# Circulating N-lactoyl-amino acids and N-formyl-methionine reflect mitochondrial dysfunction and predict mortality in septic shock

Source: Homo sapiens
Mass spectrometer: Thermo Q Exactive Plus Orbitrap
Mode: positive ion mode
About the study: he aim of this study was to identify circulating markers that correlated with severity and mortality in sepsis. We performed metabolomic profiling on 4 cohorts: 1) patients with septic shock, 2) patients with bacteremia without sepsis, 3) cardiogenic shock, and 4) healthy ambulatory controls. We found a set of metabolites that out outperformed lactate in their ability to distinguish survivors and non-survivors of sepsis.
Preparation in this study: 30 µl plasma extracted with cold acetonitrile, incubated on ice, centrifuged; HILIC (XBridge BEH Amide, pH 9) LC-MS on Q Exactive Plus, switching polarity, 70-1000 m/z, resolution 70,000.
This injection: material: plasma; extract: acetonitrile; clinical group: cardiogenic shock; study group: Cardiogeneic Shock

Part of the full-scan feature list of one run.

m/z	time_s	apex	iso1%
113.034	192	4.0e6	-
360.202	192	1.2e6	18
136.048	194	2.7e6	-
249.107	194	9.3e5	-
114.066	195	7.9e8	0
227.125	195	8.6e7	9
228.122	195	1.8e6	-
115.069	197	3.6e7	2
115.063	197	9.0e6	4
114.062	198	6.0e6	4
114.071	198	2.8e6	5
114.053	198	1.3e6	-
114.074	199	1.1e6	-
166.072	203	2.9e6	7
115.050	204	9.6e5	4
247.092	205	1.0e6	13
260.185	206	8.9e5	16
100.112	208	1.2e6	7
116.107	209	3.0e6	7
181.053	214	1.9e6	6
150.112	214	1.1e6	7
338.050	215	2.5e6	-
414.300	218	9.7e5	30
130.050	219	4.8e6	5
713.066	219	3.3e6	9
711.069	219	2.7e6	10
340.047	219	1.9e6	-
717.060	219	1.5e6	7
446.053	219	1.4e6	-
709.072	219	1.4e6	9
336.053	219	1.3e6	-
444.056	219	1.2e6	-
448.050	219	8.6e5	-
265.118	220	4.0e7	14
248.092	220	1.1e6	16
84.044	220	1.0e6	-
331.107	222	6.8e6	12
280.154	222	1.6e6	16
267.145	222	9.3e5	11
170.117	223	9.8e5	9
169.061	224	2.6e6	7
304.212	224	1.4e6	14
171.066	224	9.1e5	-
130.061	226	2.3e6	5
121.028	226	1.1e6	9
466.316	226	9.4e5	29
255.226	228	3.2e7	12
282.114	229	1.3e7	27
563.221	229	5.7e6	29
283.112	229	9.5e5	29
146.027	230	8.2e6	5
246.170	233	1.7e6	13
137.046	233	1.7e6	5
122.081	233	1.1e6	4
158.027	238	8.5e6	6
249.061	244	3.5e6	13
159.092	244	2.7e6	12
146.060	244	1.9e6	8
205.097	245	7.3e7	12
188.070	245	5.7e7	12
227.079	245	7.9e6	12
243.053	245	4.5e6	11
175.071	245	3.5e6	7
144.081	245	1.1e6	11
132.081	245	9.9e5	9
118.123	246	2.8e6	5
118.065	246	2.1e6	8
166.086	247	1.5e8	10
120.081	247	8.0e7	0
121.084	247	6.9e6	4
103.054	247	5.7e6	9
149.060	247	1.6e6	13
131.049	247	1.5e6	8
192.105	247	9.9e5	8
235.173	249	3.2e7	11
232.154	249	4.7e6	12
209.092	249	4.7e6	11
210.050	249	1.3e6	11
231.074	249	1.1e6	13
192.065	249	1.1e6	11
86.096	251	3.7e6	-
431.144	251	2.1e6	21
315.112	252	6.3e6	13
132.102	255	9.6e7	0
86.096	255	3.2e7	6
176.066	255	8.8e5	-
133.105	256	6.5e6	3
908.955	257	2.1e6	27
799.842	257	8.4e5	19
794.887	258	1.2e6	17
267.058	259	2.3e6	9
142.086	261	1.1e6	7
242.100	262	3.6e6	9
220.118	262	3.0e6	9
221.092	266	8.7e5	-
132.102	267	7.4e7	0
86.096	267	3.8e7	0
133.105	267	5.1e6	3
87.100	267	2.3e6	2
176.066	267	1.1e6	6
130.086	268	1.1e7	7
84.081	268	1.8e6	6
86.060	271	1.7e6	6
139.050	272	2.9e6	7
244.079	273	2.4e6	9
104.107	273	2.1e6	-
158.117	273	1.5e6	9
150.058	274	3.4e7	6
221.157	274	2.5e7	11
218.139	274	1.3e7	10
133.032	274	1.0e7	5
104.053	274	3.9e6	4
265.111	274	2.5e6	13
194.022	274	1.3e6	6
122.081	274	9.6e5	-
156.042	278	1.5e6	9
118.086	279	5.0e8	0
235.165	279	4.8e7	10
104.107	279	4.4e7	-
257.147	279	2.3e7	10
140.068	279	1.5e7	6
261.181	279	4.6e6	13
283.162	279	1.2e6	13
119.089	280	2.9e7	2
144.102	280	2.2e7	0
221.186	280	6.4e6	13
145.105	280	1.5e6	6
176.139	283	6.2e6	7
433.031	284	9.4e5	13
411.049	285	4.8e6	9
228.010	285	9.9e5	7
104.107	286	1.7e8	0
105.110	286	9.1e6	2
179.005	286	5.7e6	6
182.081	288	5.2e7	10
165.054	288	1.1e7	9
136.076	288	9.7e6	9
123.044	288	3.5e6	9
119.049	288	1.8e6	8
147.044	288	1.6e6	10
91.054	288	1.1e6	6
72.081	290	9.1e6	-
180.049	290	5.7e6	4
138.055	290	5.2e6	8
391.101	290	1.4e6	11
196.023	290	9.0e5	5
169.986	291	1.8e6	-
122.081	291	9.9e5	5
72.081	292	2.5e7	5
148.097	292	5.4e6	7
158.067	292	3.0e6	4
119.016	292	2.5e6	4
148.004	294	2.7e6	2
243.101	294	1.2e6	7
126.022	295	4.1e7	2
262.165	295	1.3e6	15
251.036	295	1.2e6	-
523.047	295	1.2e6	14
398.033	295	1.1e6	8
773.076	295	9.3e5	19
459.147	296	9.4e6	19
171.076	296	2.4e6	7
104.071	298	1.5e7	5
146.081	298	1.2e6	-
204.123	300	1.5e8	10
207.142	300	8.5e7	10
265.112	300	7.7e6	12
85.028	300	1.9e6	4
229.154	301	1.2e7	12
116.066	301	1.1e6	12
160.034	301	1.0e6	-
246.095	301	9.1e5	-
122.071	302	2.1e6	-
138.052	302	1.9e6	-
233.063	302	1.3e6	8
226.105	302	1.1e6	11
219.026	302	1.0e6	10
116.071	303	4.0e8	0
117.074	303	2.3e7	2
130.086	303	1.4e7	7
137.071	303	7.0e6	7
140.068	303	2.3e6	5
84.081	303	1.4e6	7
175.108	303	8.9e5	-
203.052	304	7.6e7	7
209.073	304	3.9e7	0
70.065	304	8.7e6	8
173.092	304	4.2e6	9
205.068	304	3.2e6	6
186.112	304	3.1e6	8
104.107	304	2.8e6	-
208.069	304	2.4e6	-
241.154	304	1.3e6	9
389.136	304	1.0e6	7
383.115	304	9.1e5	16
244.079	305	4.3e6	-
250.099	305	2.3e6	-
261.088	307	9.0e5	8
141.066	308	9.9e6	7
282.119	309	4.1e6	15
